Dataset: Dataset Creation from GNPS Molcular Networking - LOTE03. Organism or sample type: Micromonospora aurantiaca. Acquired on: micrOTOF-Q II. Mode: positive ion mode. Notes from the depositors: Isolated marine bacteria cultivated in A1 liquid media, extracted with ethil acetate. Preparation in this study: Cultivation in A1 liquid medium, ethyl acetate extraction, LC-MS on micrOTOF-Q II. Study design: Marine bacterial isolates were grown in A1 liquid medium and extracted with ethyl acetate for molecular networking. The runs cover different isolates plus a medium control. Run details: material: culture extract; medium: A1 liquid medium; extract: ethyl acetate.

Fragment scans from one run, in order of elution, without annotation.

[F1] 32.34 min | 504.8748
105.075 / 178
359.208 / 292
359.337 / 178
457.342 / 344
459.384 / 357
470.282 / 185
472.358 / 214
473.401 / 230
490.267 / 195
502.414 / 999

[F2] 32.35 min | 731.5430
117.093 / 500
291.213 / 630
299.727 / 242
311.327 / 493
349.259 / 235
369.379 / 999
407.310 / 442
427.414 / 331
465.352 / 303
731.540 / 257

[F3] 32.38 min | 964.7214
97.097 / 40
111.119 / 43
133.087 / 45
313.316 / 37
341.346 / 42
369.370 / 55
947.701 / 48
948.700 / 197
949.703 / 87
964.723 / 999

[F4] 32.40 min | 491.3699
103.046 / 319
117.092 / 241
123.082 / 140
283.298 / 465
284.304 / 207
341.343 / 756
447.355 / 187
475.444 / 551
476.442 / 218
489.417 / 999

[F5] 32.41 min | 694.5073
101.058 / 999
284.284 / 150
309.288 / 177
311.307 / 268
321.753 / 177
369.379 / 152
449.314 / 142
604.386 / 235
691.614 / 142
692.608 / 338

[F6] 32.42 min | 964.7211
117.097 / 29
131.067 / 40
133.090 / 84
341.340 / 64
357.333 / 30
427.402 / 29
947.709 / 60
948.693 / 151
949.697 / 91
964.720 / 999

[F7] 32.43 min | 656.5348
133.085 / 25
299.290 / 41
301.271 / 101
415.269 / 25
459.291 / 51
639.501 / 79
640.525 / 35
641.511 / 29
654.583 / 36
656.535 / 999

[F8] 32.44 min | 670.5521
101.061 / 818
287.259 / 911
301.268 / 407
313.315 / 405
341.349 / 487
345.302 / 491
403.349 / 502
459.280 / 450
653.517 / 999
654.509 / 573

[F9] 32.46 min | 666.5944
283.298 / 513
284.303 / 94
311.293 / 207
341.342 / 999
342.350 / 228
367.270 / 94
399.382 / 192
649.556 / 428
650.568 / 207
666.596 / 326

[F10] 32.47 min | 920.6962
133.092 / 344
341.345 / 271
341.404 / 316
355.368 / 235
399.375 / 380
449.315 / 249
515.445 / 488
904.659 / 348
905.678 / 999
906.671 / 258

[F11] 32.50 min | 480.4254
271.265 / 226
283.178 / 647
300.165 / 101
329.305 / 482
435.356 / 188
437.384 / 269
463.414 / 210
464.402 / 218
465.426 / 184
478.433 / 999

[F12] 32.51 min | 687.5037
117.092 / 632
283.265 / 665
291.221 / 541
291.731 / 999
311.296 / 776
341.345 / 568
397.225 / 756
407.299 / 517
415.235 / 577
503.325 / 581

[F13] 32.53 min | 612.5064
301.275 / 173
343.321 / 31
371.229 / 36
415.258 / 76
447.376 / 34
595.487 / 104
596.499 / 36
597.477 / 34
610.515 / 43
612.507 / 999

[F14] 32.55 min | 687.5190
117.090 / 631
283.271 / 568
291.215 / 692
309.198 / 560
311.286 / 999
320.765 / 543
341.338 / 571
349.263 / 675
407.311 / 807
687.526 / 659

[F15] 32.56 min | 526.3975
283.177 / 119
285.275 / 999
286.284 / 125
327.204 / 799
329.313 / 181
431.380 / 202
507.431 / 457
508.430 / 154
523.496 / 256
524.499 / 763

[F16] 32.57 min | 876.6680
133.086 / 119
309.221 / 140
313.311 / 197
353.223 / 135
357.337 / 183
636.376 / 136
860.647 / 999
861.650 / 922
862.670 / 212
876.671 / 303

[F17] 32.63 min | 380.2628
97.008 / 11
99.022 / 35
100.029 / 6
126.038 / 147
127.040 / 14
143.081 / 8
378.254 / 8
380.264 / 999

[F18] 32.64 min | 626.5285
301.274 / 999
302.271 / 223
359.313 / 302
360.318 / 173
415.259 / 228
417.357 / 154
435.370 / 129
609.517 / 209
610.482 / 177
626.528 / 531

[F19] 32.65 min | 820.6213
311.333 / 530
312.328 / 278
313.313 / 154
369.372 / 999
370.385 / 335
427.414 / 187
485.462 / 178
543.494 / 188
658.512 / 137
820.610 / 743

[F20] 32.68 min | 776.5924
289.243 / 40
341.345 / 152
399.411 / 32
647.444 / 101
648.444 / 95
664.466 / 37
759.561 / 125
760.555 / 137
761.577 / 46
776.592 / 999

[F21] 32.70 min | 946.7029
113.061 / 579
115.076 / 526
283.286 / 666
291.203 / 614
292.257 / 596
415.807 / 999
438.317 / 736
465.329 / 648
692.389 / 543
775.605 / 614

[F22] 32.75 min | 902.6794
125.152 / 508
291.198 / 622
341.347 / 672
356.227 / 557
397.265 / 557
428.259 / 491
429.266 / 459
445.325 / 491
804.548 / 524
887.669 / 999

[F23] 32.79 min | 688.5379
283.262 / 44
447.269 / 75
461.324 / 74
559.387 / 447
560.396 / 161
617.430 / 47
635.402 / 52
671.511 / 256
672.521 / 91
688.541 / 999

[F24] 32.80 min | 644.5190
277.216 / 53
403.232 / 328
404.242 / 90
515.362 / 999
516.363 / 374
517.364 / 91
627.487 / 308
628.493 / 193
629.489 / 84
644.514 / 917

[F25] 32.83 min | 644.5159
121.068 / 37
403.232 / 325
404.244 / 47
459.281 / 41
515.361 / 999
516.365 / 337
517.362 / 82
627.485 / 297
628.494 / 135
644.511 / 699

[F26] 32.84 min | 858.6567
97.094 / 681
133.075 / 681
291.214 / 803
311.328 / 681
325.700 / 787
416.339 / 893
432.271 / 651
841.663 / 848
842.583 / 999
843.618 / 742

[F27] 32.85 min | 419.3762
107.086 / 584
263.165 / 519
264.173 / 480
267.196 / 480
277.225 / 688
290.183 / 999
308.249 / 597
364.264 / 571
402.368 / 506
417.311 / 714

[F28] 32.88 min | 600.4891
121.066 / 50
359.212 / 520
360.205 / 152
471.336 / 999
472.338 / 333
473.344 / 65
583.461 / 148
584.458 / 72
598.535 / 72
600.495 / 310

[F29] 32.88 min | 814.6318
95.089 / 55
309.186 / 41
429.310 / 37
443.305 / 35
547.338 / 44
621.493 / 41
797.578 / 196
798.599 / 311
799.589 / 69
814.631 / 999

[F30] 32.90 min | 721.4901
309.194 / 17
341.345 / 59
342.348 / 28
362.022 / 16
407.317 / 21
497.363 / 19
533.475 / 19
574.423 / 20
719.532 / 72
721.487 / 999

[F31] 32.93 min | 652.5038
133.085 / 38
309.191 / 42
313.314 / 169
353.210 / 36
357.336 / 94
415.257 / 221
507.416 / 30
595.476 / 32
639.507 / 999
652.496 / 298

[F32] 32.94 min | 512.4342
121.067 / 73
271.152 / 999
272.152 / 295
273.174 / 104
327.205 / 255
383.279 / 621
384.279 / 170
495.427 / 94
509.484 / 123
510.504 / 557

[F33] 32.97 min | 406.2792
97.010 / 8
98.007 / 10
99.024 / 49
126.040 / 215
127.040 / 11
128.036 / 6
406.280 / 999

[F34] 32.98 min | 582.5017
285.285 / 157
315.294 / 999
316.301 / 293
371.231 / 487
373.362 / 146
374.339 / 354
565.446 / 620
566.458 / 242
579.577 / 170
580.572 / 452

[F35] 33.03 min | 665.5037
283.300 / 420
291.214 / 949
341.342 / 999
342.340 / 325
349.261 / 519
399.384 / 342
407.306 / 744
408.311 / 245
465.355 / 378
649.561 / 440

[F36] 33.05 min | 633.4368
101.064 / 30
125.097 / 26
273.244 / 29
347.184 / 25
356.341 / 25
431.109 / 27
492.440 / 25
630.530 / 30
631.469 / 130
633.436 / 999

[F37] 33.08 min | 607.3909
327.079 / 731
328.093 / 184
384.126 / 179
439.198 / 155
495.264 / 552
551.337 / 999
552.330 / 346
604.627 / 122
605.417 / 128
607.393 / 583

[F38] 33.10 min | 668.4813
285.275 / 606
291.222 / 535
341.341 / 889
342.346 / 429
349.249 / 664
479.398 / 667
607.393 / 493
629.369 / 999
649.540 / 458
666.590 / 983

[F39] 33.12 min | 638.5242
313.303 / 63
339.325 / 203
371.230 / 193
383.360 / 87
533.448 / 70
621.499 / 919
621.710 / 92
622.499 / 405
623.509 / 140
638.530 / 999

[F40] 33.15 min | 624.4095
327.079 / 434
329.306 / 112
383.143 / 442
384.140 / 116
439.205 / 253
495.272 / 110
551.326 / 360
552.338 / 122
607.394 / 999
608.398 / 478

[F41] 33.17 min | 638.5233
111.112 / 46
309.192 / 84
339.325 / 169
371.232 / 260
383.354 / 119
533.442 / 38
621.499 / 999
622.511 / 450
623.505 / 123
638.530 / 839

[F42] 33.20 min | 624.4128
327.080 / 325
383.144 / 303
384.151 / 78
439.207 / 177
495.265 / 80
551.329 / 351
552.331 / 123
607.392 / 999
608.397 / 418
609.398 / 81

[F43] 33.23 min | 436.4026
111.104 / 35
133.083 / 81
178.115 / 34
285.244 / 46
313.311 / 110
331.326 / 50
419.116 / 34
419.377 / 999
420.379 / 363
434.371 / 59

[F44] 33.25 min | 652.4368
327.072 / 235
383.146 / 302
384.151 / 105
439.203 / 165
495.264 / 157
551.333 / 219
552.337 / 114
607.390 / 999
608.401 / 436
609.408 / 146

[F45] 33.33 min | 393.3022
107.059 / 411
271.129 / 424
281.174 / 465
299.338 / 424
301.187 / 452
342.266 / 616
375.174 / 520
375.351 / 999
379.187 / 506
391.247 / 411

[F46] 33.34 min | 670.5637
299.304 / 302
301.272 / 999
313.196 / 196
343.331 / 192
367.217 / 200
428.360 / 181
447.360 / 253
610.779 / 204
629.374 / 403
630.379 / 185

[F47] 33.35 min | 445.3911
121.103 / 339
130.080 / 357
133.110 / 464
248.162 / 348
293.192 / 321
361.253 / 321
413.341 / 294
427.355 / 419
429.360 / 339
443.333 / 999

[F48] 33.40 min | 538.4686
268.271 / 184
271.255 / 253
276.192 / 197
329.311 / 999
345.219 / 184
357.252 / 184
387.351 / 266
463.389 / 249
521.454 / 313
536.512 / 990

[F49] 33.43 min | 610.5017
95.083 / 20
311.024 / 24
311.293 / 999
312.290 / 178
355.305 / 21
593.461 / 128
594.470 / 36
595.483 / 24
608.599 / 35
610.508 / 92

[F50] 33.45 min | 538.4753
271.293 / 162
327.211 / 133
329.309 / 668
330.295 / 89
387.332 / 108
521.409 / 290
522.442 / 124
535.510 / 191
536.379 / 185
536.527 / 999

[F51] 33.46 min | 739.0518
95.082 / 543
117.092 / 757
281.216 / 679
284.719 / 941
291.210 / 941
297.290 / 863
407.320 / 999
429.291 / 592
459.221 / 504
461.256 / 669

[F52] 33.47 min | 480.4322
131.099 / 183
133.089 / 152
147.100 / 162
283.183 / 641
315.282 / 999
336.264 / 165
437.381 / 154
466.393 / 149
478.295 / 180
478.434 / 623

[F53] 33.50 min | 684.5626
301.272 / 863
302.265 / 146
319.279 / 235
359.298 / 217
417.365 / 350
521.293 / 152
632.971 / 141
667.696 / 201
682.568 / 272
684.557 / 999

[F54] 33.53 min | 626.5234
299.290 / 225
300.308 / 64
301.266 / 148
343.330 / 226
345.306 / 71
415.250 / 135
609.489 / 129
610.494 / 134
624.652 / 90
626.531 / 999

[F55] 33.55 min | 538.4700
97.098 / 107
285.272 / 109
327.213 / 168
329.306 / 999
330.308 / 413
387.354 / 210
521.437 / 271
522.420 / 140
535.508 / 87
536.518 / 334

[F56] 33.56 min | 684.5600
301.274 / 665
302.190 / 125
302.293 / 132
355.257 / 271
373.268 / 143
377.311 / 116
667.546 / 213
668.544 / 218
682.596 / 157
684.555 / 999

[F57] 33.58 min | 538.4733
271.251 / 186
327.203 / 241
329.307 / 999
330.324 / 158
387.343 / 125
463.398 / 80
521.430 / 340
522.445 / 160
535.508 / 153
536.527 / 573

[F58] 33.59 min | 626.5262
301.262 / 49
343.317 / 45
345.301 / 47
363.316 / 45
403.349 / 55
415.270 / 63
555.465 / 37
609.475 / 39
624.541 / 72
626.528 / 999

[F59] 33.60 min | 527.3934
133.093 / 37
327.201 / 166
328.202 / 65
370.348 / 37
438.402 / 25
509.400 / 57
524.408 / 57
524.522 / 119
525.521 / 107
527.400 / 999

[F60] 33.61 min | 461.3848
267.232 / 127
299.263 / 127
315.172 / 127
362.294 / 127
374.392 / 130
376.388 / 140
444.386 / 130
445.533 / 133
459.369 / 999
459.508 / 365
